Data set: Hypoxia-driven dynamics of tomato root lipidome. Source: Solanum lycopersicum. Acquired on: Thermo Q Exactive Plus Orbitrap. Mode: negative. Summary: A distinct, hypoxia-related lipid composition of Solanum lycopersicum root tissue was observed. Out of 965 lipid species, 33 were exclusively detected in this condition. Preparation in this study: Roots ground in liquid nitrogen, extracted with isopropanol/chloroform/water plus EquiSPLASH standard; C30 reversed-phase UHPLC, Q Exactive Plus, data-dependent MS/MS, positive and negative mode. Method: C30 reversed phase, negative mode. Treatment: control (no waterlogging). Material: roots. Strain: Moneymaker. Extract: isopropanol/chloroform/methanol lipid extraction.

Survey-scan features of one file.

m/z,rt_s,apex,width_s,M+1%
173.925,1535,6.4e4,91,-
329.902,1535,5.9e4,11,-
106.917,1536,1.0e5,207,-
885.683,1538,2.4e5,6,73
873.683,1538,6.8e4,6,-
239.060,1541,2.9e5,7,-
112.946,1541,2.2e5,19,-
136.891,1541,2.2e5,37,-
313.079,1541,1.9e5,7,-
165.040,1541,1.5e5,5,-
223.028,1541,1.1e5,8,-
127.039,1543,8.6e4,42,-
135.894,1543,7.7e4,34,-
868.680,1546,1.0e5,6,-
112.980,1548,2.7e5,29,-
190.928,1548,5.4e4,288,-
115.880,1548,5.3e4,16,-
113.925,1549,3.4e5,18,-
333.856,1549,6.7e4,18,-
112.980,1551,2.6e5,41,-
643.179,1551,1.7e5,23,42
336.856,1551,1.2e5,26,-
598.191,1551,8.5e4,21,-
334.855,1551,7.3e4,42,-
112.997,1551,7.1e4,37,-
257.909,1551,6.8e4,21,-
899.699,1552,1.0e5,8,62
115.915,1552,5.6e4,66,-
226.963,1552,5.3e4,26,-
197.963,1554,2.1e5,10,-
170.832,1554,1.5e5,16,-
319.873,1554,1.3e5,8,-
163.839,1554,1.2e5,21,-
165.836,1554,1.2e5,10,-
190.859,1554,1.2e5,10,-
280.899,1554,1.1e5,16,-
294.950,1554,1.1e5,16,-
168.835,1554,8.8e4,16,-
241.856,1554,8.8e4,18,-
251.885,1554,8.4e4,19,-
154.973,1554,6.9e4,13,-
192.856,1554,6.5e4,11,-
243.854,1554,6.5e4,16,-
246.852,1554,6.3e4,13,-
173.868,1554,6.1e4,13,-
329.902,1554,6.1e4,19,-
312.769,1554,6.0e4,8,-
100.925,1556,2.2e5,110,-
887.699,1559,3.0e5,6,53
239.060,1560,1.7e5,6,-
313.079,1560,1.1e5,8,-
165.040,1560,8.8e4,6,-
127.039,1560,7.3e4,26,-
262.912,1560,6.2e4,104,-
271.016,1562,1.4e5,19,-
597.189,1564,2.2e5,23,-
113.925,1565,3.5e5,58,-
112.981,1565,2.4e5,18,-
196.854,1567,7.5e4,28,-
499.436,1567,6.1e4,23,36
134.893,1569,5.9e5,24,-
180.859,1569,1.1e5,24,-
103.039,1573,1.9e5,94,-
882.696,1573,1.6e5,8,-
214.846,1573,1.1e5,24,-
117.935,1577,5.4e5,81,-
913.715,1578,2.8e5,6,51
239.060,1578,1.1e5,8,-
313.079,1578,1.0e5,6,-
165.040,1578,7.0e4,8,-
113.024,1582,1.6e5,11,-
887.699,1582,1.0e5,6,-
565.557,1582,7.1e4,13,35
113.023,1585,3.1e5,18,-
597.189,1585,2.0e5,234,41
112.997,1585,8.8e4,32,-
112.980,1586,2.5e5,13,-
583.137,1586,5.7e4,47,-
197.963,1590,6.4e5,6,-
551.199,1590,6.1e5,15,24
241.856,1590,2.3e5,6,-
261.914,1590,2.2e5,153,-
154.973,1590,2.1e5,6,-
280.899,1590,1.8e5,8,-
195.024,1590,1.7e5,6,-
243.854,1590,1.7e5,6,-
319.873,1590,1.6e5,8,-
260.916,1590,1.3e5,148,-
183.897,1590,1.3e5,34,-
294.950,1590,1.2e5,11,-
246.852,1590,1.2e5,6,-
189.888,1590,1.0e5,86,-
173.868,1590,1.0e5,8,-
251.885,1590,9.1e4,23,-
329.902,1590,8.8e4,10,-
320.060,1590,8.3e4,8,-
167.833,1590,8.2e4,13,-
129.878,1590,8.0e4,10,-
250.847,1590,7.5e4,6,-
192.856,1590,7.5e4,10,-
144.027,1590,6.6e4,6,-
264.935,1590,6.3e4,6,-
139.907,1590,6.0e4,13,-
175.865,1590,5.5e4,11,-
332.827,1590,5.5e4,8,-
222.878,1591,5.9e5,195,-
220.877,1591,4.3e5,60,-
219.878,1591,3.8e5,214,-
216.879,1591,3.4e5,187,-
224.880,1591,2.6e5,183,-
239.060,1591,2.4e5,8,-
221.878,1591,2.4e5,86,-
165.836,1591,2.1e5,13,-
187.888,1591,1.8e5,191,-
190.859,1591,1.5e5,15,-
192.890,1591,1.1e5,44,-
186.887,1591,1.0e5,217,-
313.079,1593,1.6e5,6,-
165.040,1593,1.5e5,8,-
223.028,1593,9.9e4,8,-
913.715,1596,1.6e5,6,-
901.714,1598,7.5e4,5,-
197.807,1598,6.6e4,19,-
134.893,1601,3.7e5,21,-
112.946,1601,2.4e5,11,-
112.998,1601,8.7e4,19,-
113.023,1604,2.6e5,6,-
218.878,1604,2.3e5,172,-
239.060,1604,2.0e5,6,-
313.079,1604,1.3e5,6,-
156.894,1606,1.4e5,123,-
165.040,1606,1.0e5,6,-
112.980,1608,2.4e5,49,-
112.945,1608,2.3e5,16,-
927.730,1608,1.3e5,10,-
112.973,1611,6.6e4,19,-
113.024,1612,3.0e5,7,-
437.206,1612,2.4e5,11,-
915.731,1612,1.4e5,11,54
112.981,1614,2.4e5,10,-
118.926,1616,1.0e5,206,-
927.730,1621,1.6e5,7,71
165.836,1624,2.6e5,11,-
163.839,1624,2.4e5,11,-
154.973,1624,2.4e5,10,-
195.024,1624,1.9e5,11,-
172.829,1624,1.2e5,16,-
243.853,1624,1.2e5,11,-
192.856,1624,8.3e4,13,-
264.935,1624,8.2e4,11,-
144.027,1624,8.0e4,13,-
167.833,1624,7.7e4,11,-
174.828,1624,6.7e4,11,-
268.876,1624,6.3e4,11,-
184.889,1625,2.0e5,68,-
241.856,1625,1.8e5,13,-
188.887,1625,1.8e5,86,-
239.060,1627,2.1e5,6,-
313.079,1627,1.5e5,6,-
165.040,1627,8.6e4,10,-
112.980,1629,2.3e5,18,-
915.730,1632,2.9e5,7,65
112.946,1632,2.3e5,13,-
239.060,1637,2.3e5,6,-
313.079,1637,1.4e5,6,-
165.040,1637,1.0e5,6,-
192.878,1637,5.7e4,60,-
113.023,1640,2.9e5,28,-
941.746,1642,4.2e5,7,68
112.998,1642,7.8e4,49,-
112.980,1643,2.6e5,44,-
112.946,1645,2.2e5,8,-
955.761,1650,4.7e5,8,62
929.746,1651,1.6e5,8,71
246.852,1651,1.5e5,52,-
250.847,1651,8.7e4,76,-
239.060,1653,2.0e5,6,-
313.079,1653,1.1e5,8,-
165.040,1653,9.4e4,6,-
223.028,1653,6.9e4,8,-
112.998,1655,7.1e4,31,-
943.761,1656,3.5e5,7,64
114.989,1658,1.8e5,133,-
397.889,1660,7.1e4,112,-
955.761,1661,5.2e5,6,59
248.849,1661,1.5e5,70,-
112.980,1664,2.4e5,31,-
195.879,1666,6.7e4,157,-
112.945,1668,2.2e5,20,-
943.761,1671,3.7e5,7,69
112.998,1671,7.4e4,42,-
957.777,1674,3.8e5,6,60
113.023,1677,2.9e5,10,-
969.777,1679,5.2e5,8,71
113.022,1682,2.1e5,10,-
112.945,1685,2.5e5,29,-
319.873,1685,2.0e5,115,-
321.870,1685,6.3e4,102,-
983.793,1689,1.3e5,16,-
971.792,1690,6.1e5,5,66
997.809,1702,1.0e5,7,73
112.981,1703,2.3e5,34,-
113.023,1705,3.0e5,15,-
985.808,1707,1.6e5,10,66
146.922,1708,1.1e5,8,-
113.024,1710,2.2e5,8,-
198.880,1715,7.4e4,112,-
280.898,1716,2.1e5,97,14
146.922,1716,1.3e5,10,-
293.049,1716,1.1e5,104,-
190.880,1716,9.1e4,172,-
158.892,1716,9.0e4,214,-
174.828,1716,7.0e4,23,-
396.891,1716,6.0e4,84,-
154.973,1718,5.9e5,104,-
195.024,1718,5.1e5,92,-
170.832,1718,2.7e5,112,-
113.024,1718,2.2e5,11,-
144.027,1718,1.6e5,65,-
168.835,1718,1.6e5,63,-
314.097,1718,1.1e5,126,-
649.651,1718,8.2e4,15,43
286.027,1718,7.9e4,91,-
320.060,1720,9.9e4,107,-
164.888,1720,8.4e4,159,-
248.832,1720,6.0e4,39,-
127.036,1720,5.9e4,126,-
369.194,1720,5.6e4,62,-
112.946,1721,2.4e5,21,-
112.980,1721,2.2e5,18,-
481.162,1723,5.6e4,122,-
161.889,1724,6.0e4,96,-
146.922,1726,8.9e4,13,-
113.023,1728,2.8e5,16,-
145.923,1728,2.6e5,212,-
112.944,1728,1.9e5,6,-
248.950,1728,6.5e4,65,-
194.878,1729,1.3e5,130,-
111.007,1731,6.7e4,102,-
384.936,1734,3.7e5,96,-
112.980,1734,2.2e5,26,-
113.024,1734,1.9e5,15,-
193.879,1734,9.9e4,172,-
252.877,1734,8.4e4,118,-
162.887,1734,8.3e4,66,-
663.667,1734,6.7e4,18,57
158.889,1734,5.8e4,54,-
290.866,1736,5.3e5,494,-
288.865,1736,3.9e5,395,-
284.867,1736,3.4e5,152,-
258.876,1736,1.3e5,81,-
255.876,1736,8.3e4,109,-
621.619,1736,5.3e4,180,-
196.878,1737,1.6e5,180,-
234.924,1737,5.9e4,101,-
146.922,1739,8.4e4,10,-
257.877,1739,7.2e4,63,-
112.946,1741,2.1e5,18,-
129.975,1741,8.1e4,60,-
172.940,1741,6.3e4,21,-
248.835,1741,5.6e4,28,-
677.682,1742,7.7e4,42,-
408.172,1742,6.3e4,53,-
286.866,1746,2.3e5,434,-
289.866,1746,2.1e5,478,-
146.965,1749,1.7e5,88,-
170.943,1749,1.7e5,592,-
250.965,1749,1.2e5,81,-
255.822,1749,1.1e5,97,-
249.089,1749,6.0e4,84,-
294.950,1750,1.7e5,105,-
257.819,1750,1.2e5,113,-
146.922,1750,6.4e4,29,-
287.866,1752,4.0e5,332,-
292.868,1752,2.5e5,146,-
256.875,1754,8.7e4,122,-
112.998,1754,7.3e4,42,-
211.097,1754,5.4e4,370,-
112.980,1757,2.1e5,19,-
113.024,1760,9.1e4,11,-
112.980,1762,2.2e5,32,-
134.893,1763,3.6e5,193,-
705.714,1763,7.0e4,26,40
178.858,1765,2.0e5,167,-
213.847,1768,1.2e5,128,-
209.849,1771,5.8e5,152,-
206.850,1771,5.4e5,154,-
176.912,1771,1.3e5,7,-
208.848,1773,4.2e5,180,-
211.850,1773,3.2e5,115,-
177.859,1773,2.2e5,141,-
481.463,1773,1.2e5,188,-
182.861,1773,1.2e5,155,-
113.023,1775,3.0e5,28,-
174.860,1775,2.0e5,115,-
176.858,1775,1.4e5,99,-
214.846,1776,3.0e5,125,-
180.859,1776,3.0e5,152,-
112.981,1778,2.4e5,34,-
216.848,1778,1.3e5,117,-
523.510,1778,8.1e4,125,-
211.846,1783,1.1e5,102,-
193.854,1783,6.2e4,173,-
242.176,1783,5.3e4,241,-
210.848,1784,5.9e5,151,-
214.851,1786,3.7e5,154,-
453.432,1786,1.2e5,207,-
519.173,1786,6.2e4,183,-
733.744,1786,5.8e4,34,74
194.853,1786,5.4e4,164,-
196.854,1788,8.0e4,138,-
467.447,1791,1.2e5,173,-
179.856,1791,6.7e4,91,-
537.526,1793,8.3e4,139,-
112.980,1794,2.2e5,29,-
397.369,1794,8.3e4,175,-
113.024,1796,2.7e5,16,-
166.050,1796,6.5e4,585,-
395.998,1796,5.5e4,126,-
112.945,1799,2.2e5,57,-
259.816,1799,5.7e4,100,-
180.855,1801,7.2e4,128,-
565.557,1801,6.4e4,149,51
113.023,1802,2.6e5,11,-
395.166,1804,1.3e5,147,-
182.856,1805,1.1e5,115,-
372.227,1805,6.5e4,196,-
137.023,1807,2.6e5,814,-
439.416,1807,1.2e5,157,-
154.014,1807,7.0e4,8,-
459.291,1809,7.4e4,133,-
295.182,1810,1.0e5,274,-
579.572,1812,5.7e4,68,-
179.860,1814,1.1e5,151,-
495.479,1814,1.0e5,147,41
233.166,1814,7.5e4,152,-
551.541,1814,6.6e4,70,-
200.805,1815,7.3e4,103,-
371.224,1820,4.5e5,592,-
212.845,1820,9.1e4,23,-
115.002,1820,6.3e4,144,-
525.471,1820,5.5e4,136,-
112.980,1822,2.0e5,29,-
176.912,1822,1.7e5,8,-
425.400,1822,1.1e5,115,-
193.815,1823,3.0e5,110,-
509.494,1823,9.0e4,168,-
112.991,1823,6.7e4,39,-
417.230,1823,5.8e4,142,-
121.028,1825,2.9e5,423,-
325.185,1825,7.2e4,259,-
369.194,1827,7.5e4,118,-
203.799,1827,6.4e4,50,-
422.186,1828,7.3e4,112,-
339.254,1828,5.5e4,68,-
359.190,1830,3.5e5,575,-
162.838,1831,2.2e5,136,-
361.187,1831,1.2e5,533,-
201.801,1833,6.3e5,113,-
181.837,1835,5.7e5,154,-
369.243,1835,6.9e4,363,-
367.907,1836,2.4e5,262,-
386.209,1836,8.1e4,204,-
119.946,1836,6.7e4,197,-
112.980,1838,2.2e5,21,-
198.808,1838,1.4e5,105,-
183.834,1839,1.9e5,149,-
163.112,1839,8.7e4,254,-
160.841,1844,2.1e5,137,-
165.018,1844,1.1e5,356,-
311.169,1844,1.1e5,136,-
112.944,1846,2.3e5,31,-
195.085,1846,6.3e4,283,-
339.200,1846,5.6e4,236,-
112.981,1848,2.8e5,11,-
112.980,1848,2.4e5,36,-
179.840,1849,6.0e5,165,-
427.285,1851,7.1e4,108,-
112.972,1851,5.8e4,16,-
114.988,1854,2.0e5,228,-
300.919,1854,8.7e4,264,-
273.827,1856,5.9e5,155,-
222.811,1856,1.1e5,133,-
145.040,1856,5.9e4,180,-
355.228,1857,5.6e4,45,-
220.814,1859,3.0e5,134,-
152.034,1859,1.9e5,676,-
439.821,1859,5.9e4,100,-
176.912,1860,2.5e5,6,-
381.959,1860,6.8e4,61,-
309.207,1862,8.1e4,559,-
259.854,1862,6.6e4,76,-
257.857,1864,9.8e4,113,-
164.835,1864,7.9e4,82,-
112.997,1864,7.1e4,42,-
212.845,1865,6.7e4,23,-
481.884,1867,7.4e4,102,-
369.194,1867,6.8e4,276,-
385.266,1867,6.1e4,188,-
275.824,1869,5.6e5,154,-
